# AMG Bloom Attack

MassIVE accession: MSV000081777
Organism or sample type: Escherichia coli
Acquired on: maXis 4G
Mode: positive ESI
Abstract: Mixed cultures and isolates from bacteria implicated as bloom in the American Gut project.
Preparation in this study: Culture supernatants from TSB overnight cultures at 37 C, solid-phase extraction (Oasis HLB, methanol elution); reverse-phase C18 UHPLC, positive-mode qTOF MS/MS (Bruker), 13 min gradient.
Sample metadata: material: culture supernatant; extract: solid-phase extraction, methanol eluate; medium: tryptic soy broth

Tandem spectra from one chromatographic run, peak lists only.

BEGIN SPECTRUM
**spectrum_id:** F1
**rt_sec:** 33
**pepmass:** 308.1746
#mz Height
84.080 0.01
86.096 0.02
98.059 0.04
110.070 0.01
114.068 0.02
122.097 0.02
125.071 0.13
129.103 0.01
136.074 0.02
154.077 0.01
166.098 0.01
167.119 0.16
168.121 0.02
177.105 0.01
195.114 0.55
196.117 0.05
239.117 0.01
308.175 1.00
END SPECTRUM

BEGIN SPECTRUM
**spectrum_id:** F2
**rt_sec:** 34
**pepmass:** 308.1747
#mz Height
84.081 0.01
86.096 0.01
98.060 0.04
110.071 0.01
114.066 0.01
122.097 0.01
125.070 0.08
129.101 0.01
136.076 0.01
153.066 0.01
154.073 0.01
166.097 0.01
167.120 0.12
168.121 0.01
195.114 0.46
196.117 0.05
258.140 0.01
308.175 1.00
END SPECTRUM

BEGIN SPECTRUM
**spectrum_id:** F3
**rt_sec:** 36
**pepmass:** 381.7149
#mz Height
84.044 0.08
84.080 0.08
91.054 0.14
101.071 0.04
119.050 0.14
129.067 0.05
129.102 0.31
136.076 1.00
137.079 0.09
147.044 0.09
181.098 0.14
215.141 0.20
239.154 0.08
240.137 0.14
292.131 0.06
343.235 0.05
373.200 0.03
381.717 0.04
END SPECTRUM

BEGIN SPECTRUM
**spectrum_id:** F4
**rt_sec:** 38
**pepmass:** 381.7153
#mz Height
84.044 0.05
84.080 0.05
91.053 0.07
101.070 0.04
119.048 0.09
129.102 0.28
136.076 1.00
137.079 0.08
147.044 0.10
181.097 0.18
215.141 0.22
239.153 0.09
240.135 0.13
291.176 0.05
292.133 0.06
343.237 0.05
364.692 0.04
381.715 0.04
END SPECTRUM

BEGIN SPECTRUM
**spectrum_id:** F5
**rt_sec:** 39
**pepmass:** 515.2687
#mz Height
84.080 0.08
110.071 0.47
111.077 0.05
120.079 0.05
129.102 0.16
130.086 0.04
147.114 0.06
217.136 0.06
244.167 0.26
266.165 0.07
341.180 0.04
379.693 0.09
393.687 0.05
400.685 0.04
483.268 0.25
483.770 0.21
484.269 0.05
515.267 1.00
END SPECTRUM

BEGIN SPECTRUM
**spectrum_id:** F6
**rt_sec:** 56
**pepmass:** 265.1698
#mz Height
84.044 0.36
84.079 0.60
86.094 0.88
87.100 0.15
110.069 0.15
129.101 1.00
147.111 0.14
157.134 0.49
158.139 0.15
159.091 0.14
187.107 0.67
209.128 0.13
212.139 0.14
226.156 0.21
230.149 0.34
235.125 0.15
244.165 0.37
245.166 0.16
END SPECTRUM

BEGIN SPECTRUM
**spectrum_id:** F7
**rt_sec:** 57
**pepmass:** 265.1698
#mz Height
84.041 0.24
84.078 0.31
86.094 0.76
87.098 0.15
95.057 0.18
129.101 1.00
130.064 0.27
157.133 0.38
158.137 0.14
159.089 0.17
162.088 0.24
187.106 0.51
195.112 0.13
221.173 0.17
226.156 0.15
230.147 0.22
244.164 0.18
263.149 0.16
END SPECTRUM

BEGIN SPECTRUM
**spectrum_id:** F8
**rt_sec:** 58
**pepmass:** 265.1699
#mz Height
84.044 0.15
84.079 0.67
86.094 0.77
120.065 0.16
128.106 0.19
129.101 1.00
136.074 0.24
147.113 0.15
156.082 0.13
157.129 0.34
162.089 0.21
184.136 0.12
187.108 0.42
209.127 0.13
226.156 0.18
230.148 0.27
244.165 0.16
245.172 0.28
END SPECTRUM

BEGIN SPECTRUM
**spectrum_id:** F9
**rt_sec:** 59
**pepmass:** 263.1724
#mz Height
84.043 0.07
84.077 0.13
85.046 0.07
86.094 1.00
110.070 0.21
128.105 0.14
129.101 0.35
130.085 0.13
150.060 0.07
156.076 0.22
157.131 0.51
171.105 0.09
173.122 0.07
185.127 0.14
187.104 0.14
188.069 0.06
213.095 0.11
244.167 0.40
END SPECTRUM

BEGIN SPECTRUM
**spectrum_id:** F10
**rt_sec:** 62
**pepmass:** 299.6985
#mz Height
84.080 0.73
85.082 0.08
86.094 1.00
101.104 0.07
120.080 0.52
121.084 0.08
129.101 0.34
130.085 0.16
136.061 0.23
147.112 0.22
171.092 0.08
199.182 0.20
208.110 0.08
217.129 0.08
226.155 0.09
240.131 0.13
244.162 0.87
271.147 0.12
END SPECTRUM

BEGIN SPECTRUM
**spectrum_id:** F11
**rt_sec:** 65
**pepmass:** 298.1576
#mz Height
84.079 1.00
84.957 0.10
86.095 0.17
120.079 0.56
129.102 0.49
130.085 0.23
147.112 0.27
199.181 0.12
203.096 0.16
213.117 0.11
217.129 0.18
226.153 0.13
240.133 0.27
244.164 0.68
258.146 0.17
265.152 0.15
271.150 0.31
279.158 0.10
END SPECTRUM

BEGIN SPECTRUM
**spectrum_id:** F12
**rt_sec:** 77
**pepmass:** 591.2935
#mz Height
84.078 0.13
110.069 0.30
129.100 0.14
178.131 0.19
223.157 0.37
239.142 0.06
240.133 0.09
244.130 0.08
251.148 0.21
332.143 0.48
333.151 0.10
361.198 0.07
379.210 0.08
424.709 0.07
425.723 0.06
474.750 0.07
517.764 0.07
591.290 1.00
END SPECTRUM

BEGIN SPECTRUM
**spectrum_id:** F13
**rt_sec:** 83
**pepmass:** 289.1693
#mz Height
84.079 0.77
85.083 0.12
129.101 0.51
136.075 0.66
137.075 0.11
142.121 1.00
143.123 0.14
156.071 0.09
165.052 0.17
181.134 0.26
182.079 0.28
182.132 0.13
183.113 0.11
183.148 0.15
233.124 0.09
279.131 0.15
281.197 0.11
282.180 0.18
END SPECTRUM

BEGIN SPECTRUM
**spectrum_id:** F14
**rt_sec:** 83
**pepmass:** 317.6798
#mz Height
84.042 0.32
84.077 0.34
91.051 0.19
110.071 0.29
120.078 0.14
125.069 0.14
129.100 0.65
130.049 0.23
130.064 0.17
136.073 1.00
147.074 0.37
199.114 0.18
199.177 0.13
227.106 0.34
244.128 0.57
244.163 0.29
256.169 0.18
292.163 0.19
END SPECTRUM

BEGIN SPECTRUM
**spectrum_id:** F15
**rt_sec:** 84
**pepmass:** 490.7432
#mz Height
84.078 0.05
86.095 0.03
110.069 0.14
116.069 0.16
120.080 0.04
129.102 0.09
156.078 0.03
176.116 0.04
217.135 0.03
229.155 0.03
244.128 0.06
245.128 0.06
261.123 0.07
341.183 0.04
360.686 1.00
361.186 0.41
361.689 0.10
488.250 0.06
END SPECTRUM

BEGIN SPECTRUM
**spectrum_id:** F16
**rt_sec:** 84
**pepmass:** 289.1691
#mz Height
84.079 1.00
85.082 0.09
101.108 0.12
119.047 0.14
129.101 0.53
136.073 0.63
142.120 0.58
155.117 0.23
165.053 0.21
181.131 0.21
182.079 0.19
182.128 0.14
183.109 0.12
183.149 0.15
271.210 0.12
279.134 0.19
281.197 0.25
282.184 0.10
END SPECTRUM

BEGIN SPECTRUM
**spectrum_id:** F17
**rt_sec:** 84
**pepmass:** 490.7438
#mz Height
84.043 0.03
84.079 0.05
110.070 0.11
116.068 0.18
120.077 0.03
129.101 0.10
217.131 0.03
229.154 0.05
244.126 0.04
245.129 0.04
261.123 0.04
289.157 0.03
303.154 0.03
341.176 0.06
360.686 1.00
361.188 0.38
361.689 0.09
488.252 0.04
END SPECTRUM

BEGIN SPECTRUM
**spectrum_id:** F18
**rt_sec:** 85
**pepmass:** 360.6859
#mz Height
84.043 0.08
84.079 0.18
86.094 0.08
110.069 0.53
116.069 1.00
129.100 0.35
156.075 0.04
166.059 0.04
176.117 0.07
226.118 0.05
251.148 0.06
253.125 0.05
289.156 0.29
303.154 0.10
305.170 0.04
312.162 0.05
355.161 0.08
360.686 0.60
END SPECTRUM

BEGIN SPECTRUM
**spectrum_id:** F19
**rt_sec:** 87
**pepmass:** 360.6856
#mz Height
84.043 0.10
84.078 0.16
86.094 0.06
110.070 0.46
116.069 1.00
129.100 0.29
156.075 0.05
176.118 0.06
223.154 0.05
239.144 0.05
251.147 0.05
253.127 0.05
289.157 0.33
303.154 0.14
305.170 0.08
333.054 0.05
355.159 0.06
360.686 0.68
END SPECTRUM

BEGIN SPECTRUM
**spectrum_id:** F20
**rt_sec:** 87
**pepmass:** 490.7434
#mz Height
84.079 0.03
110.069 0.08
116.069 0.10
129.100 0.07
176.116 0.02
217.133 0.02
226.117 0.02
229.153 0.03
244.128 0.05
245.127 0.03
261.122 0.03
303.155 0.02
341.182 0.03
360.686 1.00
361.187 0.39
361.687 0.11
362.188 0.02
488.245 0.02
END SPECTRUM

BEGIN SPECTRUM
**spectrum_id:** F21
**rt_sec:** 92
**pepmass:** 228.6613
#mz Height
84.079 0.77
85.082 0.05
86.094 0.40
101.104 0.13
116.069 1.00
117.071 0.06
129.100 0.93
130.101 0.07
138.126 0.03
157.133 0.13
169.095 0.03
183.145 0.24
184.156 0.03
197.163 0.23
200.178 0.07
210.163 0.05
211.105 0.05
211.143 0.09
END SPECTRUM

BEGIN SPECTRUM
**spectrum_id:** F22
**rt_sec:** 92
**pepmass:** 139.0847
#mz Height
96.064 0.13
98.053 0.06
100.940 0.04
109.073 0.21
110.077 0.04
120.066 0.07
121.075 0.48
139.085 1.00
END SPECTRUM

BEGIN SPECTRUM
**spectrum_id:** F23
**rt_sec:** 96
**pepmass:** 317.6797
#mz Height
84.042 0.16
84.079 0.38
102.053 0.11
119.047 0.13
129.100 0.57
130.048 0.16
136.073 1.00
147.042 0.10
147.074 0.19
199.113 0.17
227.104 0.29
244.127 0.67
244.163 0.35
255.111 0.17
256.164 0.13
286.164 0.59
292.163 0.20
300.167 0.14
END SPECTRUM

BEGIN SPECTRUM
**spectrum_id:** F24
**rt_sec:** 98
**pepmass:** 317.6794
#mz Height
84.042 0.12
84.079 0.27
91.052 0.10
102.053 0.13
119.046 0.13
129.100 0.58
130.047 0.16
136.074 1.00
147.074 0.21
199.113 0.22
227.102 0.30
244.127 0.75
244.164 0.31
255.111 0.18
256.165 0.12
286.163 0.56
292.163 0.24
300.167 0.13
END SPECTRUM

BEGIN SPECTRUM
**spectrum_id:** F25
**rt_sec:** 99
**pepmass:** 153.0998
#mz Height
82.064 0.08
99.041 0.08
109.073 0.15
110.073 0.07
113.962 0.05
120.070 0.07
121.073 0.04
122.079 0.12
123.091 0.26
124.101 0.12
127.117 0.08
131.070 0.04
135.091 0.97
136.074 0.05
137.147 0.04
153.103 1.00
END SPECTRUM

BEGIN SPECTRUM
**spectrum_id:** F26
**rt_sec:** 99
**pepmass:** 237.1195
#mz Height
76.022 0.13
86.093 0.38
89.057 0.13
120.061 0.14
120.076 0.46
121.079 0.29
124.108 0.12
130.046 0.16
135.086 0.16
144.080 0.87
145.085 0.32
147.112 0.13
175.123 0.13
190.056 0.14
191.117 0.12
197.127 1.00
198.137 0.13
237.116 0.19
END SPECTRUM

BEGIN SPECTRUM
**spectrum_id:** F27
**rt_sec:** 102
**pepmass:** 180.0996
#mz Height
97.017 0.07
103.053 0.12
121.062 1.00
122.066 0.07
126.024 0.08
131.060 0.07
138.087 0.21
140.999 0.08
145.053 0.24
151.115 0.08
153.098 0.17
153.136 0.08
154.060 0.32
162.106 0.09
163.059 0.08
166.069 0.08
177.053 0.13
180.101 0.30
END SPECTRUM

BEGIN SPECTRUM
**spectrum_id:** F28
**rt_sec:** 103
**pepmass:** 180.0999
#mz Height
82.062 0.05
103.051 0.07
109.075 0.07
116.002 0.07
118.041 0.06
121.062 1.00
122.065 0.06
124.033 0.07
136.052 0.06
138.088 0.10
145.057 0.11
151.121 0.09
153.102 0.06
154.060 0.24
155.076 0.05
166.070 0.09
177.077 0.16
180.101 0.17
END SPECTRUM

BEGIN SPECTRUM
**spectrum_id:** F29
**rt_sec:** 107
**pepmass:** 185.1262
#mz Height
81.069 0.08
86.093 0.40
110.068 0.08
112.110 0.13
113.111 0.09
114.103 0.08
116.971 0.10
129.098 0.08
136.071 0.11
140.108 0.28
155.062 0.09
157.067 0.07
157.139 0.07
161.044 0.08
167.070 0.07
170.092 0.09
183.046 0.08
185.127 1.00
END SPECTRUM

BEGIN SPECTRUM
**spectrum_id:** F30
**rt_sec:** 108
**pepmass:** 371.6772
#mz Height
76.037 0.04
86.096 0.06
91.052 0.11
112.084 0.07
119.047 0.04
129.101 0.05
136.074 1.00
137.078 0.05
157.104 0.07
195.117 0.06
209.112 0.05
239.100 0.08
252.138 0.08
275.144 0.06
292.171 0.12
320.171 0.20
321.174 0.04
329.019 0.05
END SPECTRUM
